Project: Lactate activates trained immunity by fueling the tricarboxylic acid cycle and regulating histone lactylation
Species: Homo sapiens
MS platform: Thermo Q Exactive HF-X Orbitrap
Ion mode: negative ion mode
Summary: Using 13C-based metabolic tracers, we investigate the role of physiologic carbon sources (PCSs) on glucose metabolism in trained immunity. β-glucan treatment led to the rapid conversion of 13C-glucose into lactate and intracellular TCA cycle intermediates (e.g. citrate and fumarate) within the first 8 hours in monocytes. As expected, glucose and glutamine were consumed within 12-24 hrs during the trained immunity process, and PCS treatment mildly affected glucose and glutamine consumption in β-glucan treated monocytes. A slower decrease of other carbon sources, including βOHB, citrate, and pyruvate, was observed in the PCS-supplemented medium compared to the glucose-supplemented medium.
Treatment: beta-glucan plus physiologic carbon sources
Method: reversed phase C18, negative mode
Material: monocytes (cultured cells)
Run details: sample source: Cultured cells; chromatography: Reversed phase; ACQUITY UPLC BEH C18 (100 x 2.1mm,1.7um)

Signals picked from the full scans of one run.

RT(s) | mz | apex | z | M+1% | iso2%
755 | 810.5686 | 3.3e4 | - | - | -
755 | 840.5202 | 1.6e4 | - | - | -
755 | 681.5815 | 1.1e4 | - | - | -
756 | 856.6119 | 3.2e4 | 1 | 56 | 16
757 | 748.5323 | 1.3e4 | 1 | 38 | -
757 | 771.5214 | 1.4e4 | - | - | -
758 | 851.5684 | 6.9e4 | 1 | 31 | -
758 | 75.0087 | 6.8e4 | - | - | -
758 | 918.5509 | 1.7e4 | 1 | 63 | -
758 | 817.5053 | 1.0e4 | 1 | 55 | -
758 | 792.5584 | 1.5e4 | - | - | -
758 | 860.5855 | 1.3e4 | - | - | -
759 | 393.2938 | 1.6e4 | - | - | -
761 | 691.6102 | 2.6e4 | - | - | -
761 | 446.3763 | 1.5e4 | 1 | 31 | -
761 | 701.5154 | 1.3e4 | - | - | -
762 | 894.6267 | 1.3e4 | - | - | -
762 | 853.5841 | 1.1e4 | - | - | -
762 | 666.6053 | 1.0e4 | - | - | -
762 | 111.0200 | 4.7e4 | - | - | -
762 | 145.0507 | 2.8e4 | - | - | -
763 | 759.5021 | 1.2e4 | - | - | -
763 | 906.6264 | 1.1e4 | - | - | -
764 | 232.0436 | 7.6e4 | 1 | 14 | -
764 | 706.5581 | 5.8e4 | - | - | -
764 | 836.5860 | 3.6e4 | 1 | 58 | -
765 | 693.5454 | 2.9e4 | - | - | -
766 | 645.5338 | 2.2e4 | 1 | 46 | -
766 | 173.9626 | 1.0e4 | - | - | -
767 | 815.4876 | 2.1e4 | 1 | 59 | -
767 | 738.5101 | 1.5e4 | 1 | 46 | -
767 | 663.5070 | 1.3e4 | 1 | 44 | -
767 | 760.5309 | 1.2e4 | - | - | -
768 | 705.5553 | 1.2e5 | - | - | -
768 | 816.6152 | 4.3e4 | 1 | 54 | 13
768 | 361.1631 | 2.6e4 | 1 | 22 | -
768 | 381.2595 | 2.1e4 | 1 | 20 | -
768 | 393.2945 | 1.9e4 | - | - | -
768 | 678.6073 | 1.8e4 | 1 | 51 | -
768 | 113.9890 | 1.4e4 | - | - | -
768 | 483.2811 | 1.4e4 | - | - | -
768 | 751.5082 | 1.1e4 | 1 | 44 | -
768 | 145.0871 | 1.0e4 | - | - | -
768 | 774.5482 | 9.7e3 | - | - | -
768 | 862.5640 | 9.6e3 | 1 | 43 | -
768 | 880.6114 | 3.8e4 | 1 | 58 | 28
768 | 469.2655 | 3.3e4 | 1 | 29 | -
768 | 794.5741 | 2.4e4 | 1 | 50 | -
768 | 759.5283 | 2.2e4 | - | - | -
768 | 217.9523 | 1.6e4 | - | - | -
768 | 775.5320 | 1.5e4 | 1 | 60 | -
768 | 604.3642 | 1.4e4 | 2 | 69 | -
768 | 98.9392 | 1.1e4 | - | - | -
768 | 750.5488 | 1.0e4 | - | - | -
769 | 832.6099 | 9.4e4 | 1 | 50 | 15
769 | 744.5570 | 2.7e4 | 1 | 51 | -
769 | 900.6002 | 1.5e4 | 1 | 57 | -
769 | 707.5608 | 1.1e4 | 1 | 53 | -
769 | 826.5628 | 3.0e4 | 1 | 54 | -
769 | 376.9272 | 2.8e4 | 1 | 26 | -
769 | 173.9262 | 2.4e4 | - | - | -
769 | 379.2692 | 1.4e4 | - | - | -
769 | 735.5655 | 1.2e4 | 1 | 47 | -
769 | 167.9749 | 1.0e4 | - | - | -
769 | 200.9892 | 9.6e3 | - | - | -
770 | 157.0119 | 3.2e4 | - | - | -
770 | 316.9477 | 1.7e4 | - | - | -
770 | 174.0021 | 9.6e3 | - | - | -
770 | 708.5299 | 9.6e4 | 1 | 47 | -
770 | 248.9602 | 3.8e4 | - | - | -
770 | 722.5448 | 1.6e4 | - | - | -
770 | 356.9403 | 1.1e4 | - | - | -
770 | 685.4845 | 1.0e4 | - | - | -
771 | 191.0197 | 5.3e4 | - | - | -
771 | 174.9561 | 3.1e4 | - | - | -
771 | 180.9731 | 2.7e4 | - | - | -
771 | 288.9527 | 2.2e4 | - | - | -
771 | 98.9651 | 1.4e4 | - | - | -
771 | 900.5780 | 1.3e4 | - | - | -
771 | 130.9443 | 5.4e4 | - | - | -
771 | 149.0092 | 3.1e4 | - | - | -
771 | 220.9654 | 2.5e4 | - | - | -
771 | 260.9577 | 1.9e4 | - | - | -
771 | 328.9452 | 9.9e3 | - | - | -
771 | 254.9167 | 9.2e4 | - | - | -
771 | 186.9295 | 8.1e4 | - | - | -
771 | 145.0507 | 7.0e4 | 1 | 7 | -
771 | 322.9042 | 3.2e4 | - | - | -
771 | 260.8730 | 2.8e4 | - | - | -
771 | 98.9559 | 2.7e4 | - | - | -
771 | 164.9476 | 2.3e4 | - | - | -
771 | 186.9736 | 2.1e4 | - | - | -
771 | 238.8912 | 2.0e4 | - | - | -
771 | 328.8606 | 1.9e4 | - | - | -
771 | 132.0303 | 1.1e4 | - | - | -
771 | 396.8480 | 1.1e4 | - | - | -
772 | 294.9091 | 1.3e4 | - | - | -
772 | 152.9783 | 1.3e4 | - | - | -
772 | 191.0198 | 1.1e5 | 1 | 7 | -
772 | 116.9286 | 9.6e4 | - | - | -
772 | 122.9070 | 9.3e4 | - | - | -
772 | 129.9758 | 8.4e4 | - | - | -
772 | 117.0194 | 6.4e4 | - | - | -
772 | 103.0037 | 5.0e4 | - | - | -
772 | 205.0353 | 4.5e4 | 1 | 9 | -
772 | 166.9695 | 3.9e4 | - | - | -
772 | 216.9093 | 3.7e4 | - | - | -
772 | 163.0249 | 2.7e4 | - | - | -
772 | 154.9332 | 2.4e4 | - | - | -
772 | 158.8932 | 1.7e4 | - | - | -
772 | 145.0143 | 1.7e4 | - | - | -
772 | 104.9539 | 1.6e4 | - | - | -
772 | 181.9378 | 1.4e4 | - | - | -
772 | 99.0064 | 1.4e4 | - | - | -
772 | 111.0077 | 1.2e4 | - | - | -
772 | 138.9383 | 9.8e3 | - | - | -
773 | 146.9661 | 5.7e4 | - | - | -
773 | 102.9568 | 5.3e4 | - | - | -
773 | 162.8936 | 4.8e4 | - | - | -
773 | 98.9719 | 4.0e4 | - | - | -
773 | 111.0088 | 2.7e4 | - | - | -
773 | 286.9370 | 2.6e4 | - | - | -
773 | 156.8949 | 2.6e4 | - | - | -
773 | 118.9421 | 2.5e4 | - | - | -
773 | 190.8884 | 1.9e4 | - | - | -
773 | 147.0300 | 1.9e4 | - | - | -
773 | 119.9470 | 1.7e4 | - | - | -
773 | 354.9246 | 1.6e4 | - | - | -
773 | 252.8854 | 1.5e4 | - | - | -
773 | 188.8876 | 1.4e4 | - | - | -
773 | 184.8897 | 1.3e4 | - | - | -
773 | 115.0037 | 1.2e4 | - | - | -
773 | 164.8891 | 9.7e3 | - | - | -
773 | 159.8940 | 3.3e4 | - | - | -
773 | 160.8928 | 2.9e4 | - | - | -
773 | 161.8942 | 1.8e4 | - | - | -
773 | 187.8888 | 1.4e4 | - | - | -
773 | 322.9136 | 1.4e4 | - | - | -
773 | 248.8875 | 1.4e4 | - | - | -
773 | 326.9297 | 1.2e4 | - | - | -
773 | 154.9989 | 1.1e4 | - | - | -
774 | 103.0037 | 4.3e4 | - | - | -
774 | 110.9853 | 3.7e4 | - | - | -
774 | 98.9653 | 2.5e4 | - | - | -
774 | 254.9261 | 2.3e4 | - | - | -
774 | 254.8862 | 2.1e4 | - | - | -
774 | 164.8956 | 1.8e4 | - | - | -
774 | 258.9420 | 1.4e4 | - | - | -
774 | 251.8866 | 1.4e4 | - | - | -
774 | 140.9835 | 1.2e4 | - | - | -
774 | 110.9920 | 1.1e4 | - | - | -
774 | 160.9356 | 1.0e4 | - | - | -
774 | 178.9727 | 9.9e3 | - | - | -
774 | 80.9747 | 9.6e3 | - | - | -
774 | 116.9286 | 2.1e5 | - | - | -
774 | 218.9498 | 4.2e4 | - | - | -
774 | 142.9790 | 3.3e4 | - | - | -
774 | 165.0194 | 2.8e4 | - | - | -
774 | 190.9550 | 2.0e4 | - | - | -
775 | 96.9696 | 7.8e4 | - | - | -
775 | 134.8948 | 2.4e4 | - | - | -
775 | 84.9907 | 1.8e4 | - | - | -
776 | 78.9590 | 4.3e4 | - | - | -
776 | 114.9341 | 1.7e4 | - | - | -
776 | 124.9684 | 1.1e4 | - | - | -
777 | 162.8936 | 3.2e4 | - | - | -
777 | 171.9470 | 2.7e4 | - | - | -
777 | 143.9157 | 2.6e5 | 1 | 1 | 3
777 | 99.9258 | 1.8e5 | - | - | -
777 | 144.9159 | 2.8e4 | - | - | -
777 | 171.9106 | 2.6e4 | - | - | -
777 | 164.9571 | 2.4e4 | - | - | -
777 | 140.9860 | 2.1e4 | - | - | -
777 | 218.9630 | 1.2e4 | - | - | -
777 | 118.9269 | 1.2e4 | - | - | -
778 | 340.7958 | 1.5e4 | - | - | -
778 | 235.8716 | 1.5e4 | - | - | -
778 | 141.9212 | 1.4e4 | - | - | -
778 | 177.9032 | 6.3e4 | - | - | -
778 | 195.9059 | 3.9e4 | - | - | -
778 | 108.9963 | 2.4e4 | - | - | -
778 | 173.0092 | 1.0e4 | - | - | -
779 | 110.9853 | 2.8e4 | - | - | -
779 | 241.8704 | 2.2e4 | - | - | -
779 | 100.9259 | 1.9e4 | - | - | -
779 | 213.8797 | 1.1e4 | - | - | -
779 | 242.8725 | 1.8e5 | - | - | -
779 | 236.8703 | 1.7e5 | - | - | -
779 | 94.9806 | 4.5e4 | - | - | -
779 | 117.9287 | 4.3e4 | - | - | -
780 | 239.8713 | 1.7e5 | - | - | -
780 | 243.8720 | 1.1e4 | - | - | -
780 | 96.9696 | 9.5e4 | - | - | -
780 | 177.9032 | 7.1e4 | - | - | -
780 | 201.9493 | 1.0e4 | - | - | -
781 | 94.9806 | 6.1e4 | - | - | -
781 | 316.8900 | 2.1e4 | - | - | -
781 | 196.9761 | 1.9e4 | - | - | -
781 | 200.9500 | 1.3e4 | - | - | -
782 | 202.9456 | 3.3e4 | - | - | -
